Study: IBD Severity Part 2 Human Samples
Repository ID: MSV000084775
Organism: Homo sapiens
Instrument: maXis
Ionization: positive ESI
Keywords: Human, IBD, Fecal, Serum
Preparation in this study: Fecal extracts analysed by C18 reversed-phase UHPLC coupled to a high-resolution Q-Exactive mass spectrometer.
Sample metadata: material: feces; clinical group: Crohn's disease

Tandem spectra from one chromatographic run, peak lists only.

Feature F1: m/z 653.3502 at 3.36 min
MZ,Abund
273.079,96
387.174,100
446.195,91
481.676,94
527.718,88
622.036,90

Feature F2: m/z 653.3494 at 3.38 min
MZ,Abund
86.096,100
110.063,78
199.110,64
318.021,68
367.071,61
391.194,80
506.168,61
509.163,62
517.176,61
571.099,84
651.296,63

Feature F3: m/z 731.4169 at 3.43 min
MZ,Abund
120.993,83
320.993,93
481.072,100
530.082,86
631.007,84
682.518,84
729.141,83

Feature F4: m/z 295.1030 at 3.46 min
MZ,Abund
107.050,8
121.031,10
168.076,6
171.047,8
173.061,18
179.085,8
183.083,12
184.088,7
203.068,6
210.064,7
211.075,100
212.080,19
225.098,9
227.168,7
231.080,8
235.069,6
237.056,9
249.089,11
251.099,7
253.084,18
277.086,29
278.086,9

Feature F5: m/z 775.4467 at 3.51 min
MZ,Abund
512.581,86
660.331,92
666.654,88
769.285,100
772.253,94

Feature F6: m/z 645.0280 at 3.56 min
MZ,Abund
288.166,76
291.167,100
361.098,76
507.091,82
544.196,88
583.133,74
642.245,100
642.327,74
643.269,76

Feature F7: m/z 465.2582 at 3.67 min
MZ,Abund
180.104,51
195.064,47
331.134,62
346.165,39
423.115,48
440.237,44
462.240,92
462.747,100
463.131,56
463.203,61
463.265,83

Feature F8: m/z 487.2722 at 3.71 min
MZ,Abund
85.084,22
86.099,22
106.069,21
124.075,23
139.036,25
156.078,65
180.102,23
194.088,19
242.151,31
243.133,27
272.126,19
321.115,28
322.033,33
367.140,24
406.095,19
427.880,23
438.301,25
484.248,58
484.300,100
484.751,53
485.254,21
485.305,63

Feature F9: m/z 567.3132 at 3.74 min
MZ,Abund
89.059,43
133.086,100
379.007,42
459.062,40
461.130,41
462.736,40
477.132,47
493.178,44
511.141,48
550.619,42
565.144,39
565.243,74

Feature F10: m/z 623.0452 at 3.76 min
MZ,Abund
289.945,5
331.957,9
351.962,6
353.958,5
393.972,17
413.976,7
415.974,8
455.989,18
457.991,6
475.994,22
477.987,31
540.006,100
541.012,9
558.017,29
559.021,5

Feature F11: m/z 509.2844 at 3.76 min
MZ,Abund
180.098,33
341.101,35
350.153,33
417.085,36
459.471,35
461.073,39
491.154,32
506.153,32
506.265,100
506.763,70
507.206,54

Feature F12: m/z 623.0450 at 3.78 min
MZ,Abund
290.927,4
331.952,12
351.960,8
393.972,15
413.977,12
415.973,11
455.987,14
475.994,17
477.991,39
540.005,100
541.007,15
558.018,36
